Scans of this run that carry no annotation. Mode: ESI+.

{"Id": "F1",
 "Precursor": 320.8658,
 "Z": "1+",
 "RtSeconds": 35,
 "mz": [104.107, 122.925, 236.904],
 "abundance": [27, 100, 11]}

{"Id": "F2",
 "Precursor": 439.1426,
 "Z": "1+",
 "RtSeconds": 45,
 "mz": [96.922, 225.029, 260.797, 277.088, 309.786, 311.824, 319.100, 389.319, 439.141],
 "abundance": [12, 3, 3, 24, 3, 3, 10, 3, 100]}

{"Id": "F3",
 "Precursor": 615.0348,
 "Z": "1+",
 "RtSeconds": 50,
 "mz": [84.960, 98.976, 115.007, 124.991, 143.001, 158.997, 161.012, 168.981, 186.991, 203.059, 205.002, 211.028, 223.012, 230.981, 248.992, 255.017, 267.003, 275.010, 299.009, 300.986, 317.018, 318.996, 319.100, 342.994, 361.009, 386.985, 404.997, 423.007],
 "abundance": [32, 46, 10, 88, 100, 9, 27, 23, 71, 8, 93, 18, 16, 13, 77, 12, 23, 7, 11, 7, 18, 9, 19, 9, 10, 12, 91, 58]}

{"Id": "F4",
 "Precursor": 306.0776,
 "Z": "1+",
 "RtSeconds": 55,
 "mz": [98.976, 126.037, 144.048, 174.039, 237.028, 262.014, 265.025, 306.080],
 "abundance": [4, 4, 26, 100, 3, 7, 4, 15]}

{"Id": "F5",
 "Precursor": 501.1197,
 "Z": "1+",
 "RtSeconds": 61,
 "mz": [103.013, 104.993, 116.993, 145.024, 147.003, 177.013, 187.018, 199.018, 205.029, 207.024, 213.034, 215.050, 219.024, 229.028, 237.034, 241.029, 267.045, 279.045, 301.050, 377.105, 381.029, 381.076, 411.087, 441.098, 501.117],
 "abundance": [51, 8, 3, 13, 100, 37, 11, 8, 6, 14, 11, 3, 4, 5, 29, 22, 5, 4, 6, 6, 5, 64, 5, 28, 29]}

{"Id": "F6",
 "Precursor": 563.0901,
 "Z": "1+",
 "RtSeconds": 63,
 "mz": [88.098, 91.094, 131.132, 149.099, 180.977, 253.000, 271.010, 313.021, 355.031, 374.655, 397.041, 415.052, 457.065],
 "abundance": [4, 4, 4, 5, 5, 7, 47, 45, 15, 5, 100, 7, 15]}

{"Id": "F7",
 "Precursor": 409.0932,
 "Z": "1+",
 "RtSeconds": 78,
 "mz": [137.060, 163.054, 166.073, 191.049, 203.087, 212.063, 227.086, 229.069, 229.101, 245.096, 247.112, 255.082, 257.060, 257.096, 273.090, 291.101],
 "abundance": [4, 14, 4, 6, 3, 3, 15, 5, 100, 9, 6, 4, 5, 16, 11, 6]}

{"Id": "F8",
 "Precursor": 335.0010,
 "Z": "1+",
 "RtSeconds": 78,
 "mz": [127.039, 142.938, 161.018, 202.106, 215.052, 237.034],
 "abundance": [4, 100, 9, 3, 18, 15]}

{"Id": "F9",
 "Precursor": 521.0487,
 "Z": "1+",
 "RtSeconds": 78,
 "mz": [86.976, 114.970, 129.022, 132.981, 144.981, 147.033, 150.991, 159.033, 187.028, 190.986, 191.022, 205.038, 208.997, 231.017, 245.033, 249.028, 267.038, 289.059, 303.075, 307.033, 325.044, 346.997, 347.064, 423.081],
 "abundance": [4, 39, 43, 45, 3, 23, 29, 3, 13, 41, 5, 14, 36, 41, 4, 100, 10, 7, 3, 59, 4, 4, 13, 17]}

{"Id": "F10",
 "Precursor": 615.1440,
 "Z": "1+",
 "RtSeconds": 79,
 "mz": [86.976, 114.971, 129.022, 132.981, 144.981, 147.033, 150.991, 159.033, 187.028, 190.986, 191.022, 205.038, 208.997, 231.017, 245.034, 249.028, 263.044, 267.039, 289.059, 307.033, 325.043, 347.065, 361.079, 365.077, 423.081],
 "abundance": [3, 38, 38, 48, 5, 22, 30, 4, 12, 43, 5, 15, 36, 43, 4, 100, 3, 7, 6, 76, 6, 15, 3, 4, 32]}

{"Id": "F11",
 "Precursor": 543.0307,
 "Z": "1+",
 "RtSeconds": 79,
 "mz": [154.963, 158.904, 176.914, 181.015, 194.923, 194.995, 209.011, 215.053, 223.061, 234.920, 241.072, 252.931, 252.999, 271.010, 274.950, 292.961, 293.031, 307.046, 310.971, 311.041, 325.058, 329.016, 350.966, 368.978, 369.046, 383.063, 387.057, 445.063],
 "abundance": [21, 8, 12, 15, 7, 7, 6, 10, 47, 7, 9, 14, 28, 38, 29, 100, 42, 16, 9, 63, 9, 8, 32, 14, 69, 12, 11, 45]}

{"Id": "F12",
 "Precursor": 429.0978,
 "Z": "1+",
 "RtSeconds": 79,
 "mz": [118.972, 120.987, 147.039, 161.018, 163.054, 175.034, 191.029, 227.085, 229.101, 237.034, 257.096, 273.090, 291.101],
 "abundance": [6, 4, 13, 53, 4, 8, 10, 3, 27, 100, 6, 4, 3]}

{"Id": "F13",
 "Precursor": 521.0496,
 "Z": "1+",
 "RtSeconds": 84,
 "mz": [86.976, 114.970, 120.160, 129.022, 132.981, 144.981, 147.033, 150.991, 184.140, 187.028, 190.986, 205.003, 205.038, 208.997, 231.017, 249.028, 267.037, 307.033, 347.065, 423.079, 476.450],
 "abundance": [7, 48, 5, 39, 55, 6, 17, 26, 6, 8, 48, 7, 18, 24, 40, 100, 7, 57, 17, 12, 5]}

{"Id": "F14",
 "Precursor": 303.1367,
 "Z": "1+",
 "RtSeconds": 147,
 "mz": [85.029, 137.060, 140.071, 141.075, 194.940, 196.100, 197.109, 206.084, 211.123, 221.108, 223.085, 224.094, 239.118, 257.128, 267.113, 285.123, 303.141],
 "abundance": [2, 17, 2, 2, 3, 4, 2, 9, 5, 5, 2, 4, 18, 3, 44, 35, 100]}

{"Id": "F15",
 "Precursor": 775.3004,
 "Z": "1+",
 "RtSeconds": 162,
 "mz": [187.197, 371.167, 427.121, 427.192, 521.616, 596.617],
 "abundance": [4, 100, 42, 11, 5, 5]}

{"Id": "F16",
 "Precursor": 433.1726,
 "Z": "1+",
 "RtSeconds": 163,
 "mz": [86.097, 98.976, 158.997, 191.031, 205.048, 219.018, 249.082, 265.068, 267.092, 353.402, 363.090, 369.123, 387.135, 433.168],
 "abundance": [4, 9, 5, 42, 4, 5, 7, 23, 7, 3, 3, 4, 11, 100]}

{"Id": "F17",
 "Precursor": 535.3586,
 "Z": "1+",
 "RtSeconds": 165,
 "mz": [85.029, 97.029, 99.045, 127.039, 131.050, 133.066, 134.069, 149.060, 150.064, 159.044, 160.047, 161.050, 177.054, 178.058, 179.060, 191.070, 192.073, 193.076, 195.065, 196.068, 197.070, 209.081, 210.085, 211.087, 294.280, 356.281, 535.360],
 "abundance": [9, 3, 3, 4, 5, 5, 4, 14, 5, 26, 12, 5, 43, 21, 10, 100, 53, 38, 48, 28, 17, 14, 4, 5, 3, 4, 6]}

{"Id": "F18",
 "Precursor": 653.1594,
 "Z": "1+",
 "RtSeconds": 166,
 "mz": [98.976, 124.991, 143.002, 158.996, 170.997, 177.007, 182.996, 185.012, 201.007, 219.018, 223.028, 225.008, 237.028, 247.027, 261.028, 261.056, 265.037, 279.038, 289.038, 321.048, 363.061, 385.080, 451.089, 469.100, 479.086, 487.114, 511.112, 607.156],
 "abundance": [13, 4, 5, 34, 9, 4, 5, 17, 28, 58, 6, 4, 12, 4, 100, 5, 5, 53, 4, 34, 11, 12, 9, 21, 10, 10, 8, 19]}

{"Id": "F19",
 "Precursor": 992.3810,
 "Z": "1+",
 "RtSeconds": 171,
 "mz": [149.060, 177.055, 191.070, 195.065, 209.081],
 "abundance": [7, 23, 15, 12, 100]}

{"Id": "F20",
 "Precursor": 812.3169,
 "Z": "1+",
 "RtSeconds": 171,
 "mz": [149.060, 177.055, 191.070, 195.065, 209.081, 227.092],
 "abundance": [9, 26, 15, 15, 100, 3]}

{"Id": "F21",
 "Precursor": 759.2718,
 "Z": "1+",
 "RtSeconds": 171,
 "mz": [149.060, 159.044, 177.055, 191.070, 195.065, 209.081],
 "abundance": [17, 19, 45, 100, 16, 47]}

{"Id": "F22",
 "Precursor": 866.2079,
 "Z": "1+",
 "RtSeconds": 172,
 "mz": [149.060, 159.044, 177.054, 191.070, 195.065, 209.081, 235.977, 248.984, 253.987, 263.971, 266.995, 268.002, 275.991, 280.003, 289.988, 294.002, 294.990, 298.013, 304.004, 307.997, 312.028, 321.007, 322.013, 340.024, 358.034, 392.019, 410.029, 520.088],
 "abundance": [6, 6, 16, 40, 19, 100, 16, 6, 6, 30, 7, 10, 14, 6, 8, 12, 6, 8, 14, 77, 9, 6, 13, 7, 6, 6, 64, 13]}

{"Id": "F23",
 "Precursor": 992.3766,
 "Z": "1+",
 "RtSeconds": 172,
 "mz": [149.060, 177.054, 191.070, 195.065, 209.081],
 "abundance": [7, 30, 17, 16, 100]}

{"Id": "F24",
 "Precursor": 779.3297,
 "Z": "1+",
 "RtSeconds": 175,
 "mz": [329.157, 373.183, 429.138],
 "abundance": [13, 100, 16]}

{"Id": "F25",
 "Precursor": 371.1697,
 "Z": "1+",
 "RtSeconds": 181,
 "mz": [93.070, 105.070, 121.065, 131.049, 133.065, 149.060, 159.044, 177.055, 191.070, 191.143, 195.065, 209.081, 371.167],
 "abundance": [4, 2, 3, 2, 5, 33, 9, 59, 38, 2, 23, 7, 100]}

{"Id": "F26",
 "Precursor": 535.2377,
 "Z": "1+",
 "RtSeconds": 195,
 "mz": [83.086, 172.982, 202.993, 211.098, 359.203, 377.155, 491.195, 491.249, 517.228, 535.238],
 "abundance": [3, 12, 7, 3, 100, 6, 4, 5, 13, 81]}

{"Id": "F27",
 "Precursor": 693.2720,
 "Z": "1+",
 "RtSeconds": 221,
 "mz": [81.070, 93.070, 95.086, 105.070, 107.086, 109.101, 119.086, 136.076, 147.117, 148.120, 153.128, 160.907, 203.179, 214.071, 224.108, 269.128, 287.138, 407.873, 417.158, 460.039, 524.826, 605.638, 693.274],
 "abundance": [9, 7, 11, 7, 9, 9, 7, 4, 6, 4, 4, 4, 4, 8, 5, 7, 4, 4, 7, 4, 4, 4, 100]}

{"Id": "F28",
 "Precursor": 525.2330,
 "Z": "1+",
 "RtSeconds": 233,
 "mz": [141.050, 145.098, 185.042, 199.057, 227.052, 243.047, 245.063, 259.167, 271.042, 277.177, 287.037, 289.052, 351.177, 393.187, 395.167, 403.208, 421.219, 437.177, 439.157, 439.229, 445.219, 463.229, 481.240, 489.209, 507.219, 525.231],
 "abundance": [5, 3, 4, 4, 10, 12, 10, 4, 4, 9, 4, 8, 4, 23, 10, 6, 12, 25, 7, 11, 37, 78, 77, 42, 94, 100]}

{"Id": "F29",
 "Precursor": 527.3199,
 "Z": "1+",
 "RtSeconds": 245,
 "mz": [83.086, 85.029, 130.980, 145.028, 163.076, 164.079, 177.055, 199.803, 203.053, 347.257, 527.318],
 "abundance": [5, 8, 3, 20, 10, 3, 43, 3, 4, 11, 100]}

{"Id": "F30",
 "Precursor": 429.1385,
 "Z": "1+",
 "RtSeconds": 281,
 "mz": [80.980, 96.928, 159.044, 161.059, 165.090, 175.038, 189.055, 190.063, 191.070, 193.087, 199.036, 217.047, 221.080, 231.063, 249.074, 267.084, 315.063, 337.107, 347.090, 365.102, 368.178, 429.136],
 "abundance": [1, 1, 3, 3, 1, 2, 6, 13, 2, 4, 1, 13, 14, 2, 4, 2, 1, 1, 2, 4, 1, 100]}

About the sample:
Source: Stachytarpheta cayennensis
Acquired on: Q Exactive
Method: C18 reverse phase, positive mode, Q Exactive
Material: plant
Latitude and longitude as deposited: 21.59 N, 157.96 W
Extract: methanol-water (4:1)
Dataset: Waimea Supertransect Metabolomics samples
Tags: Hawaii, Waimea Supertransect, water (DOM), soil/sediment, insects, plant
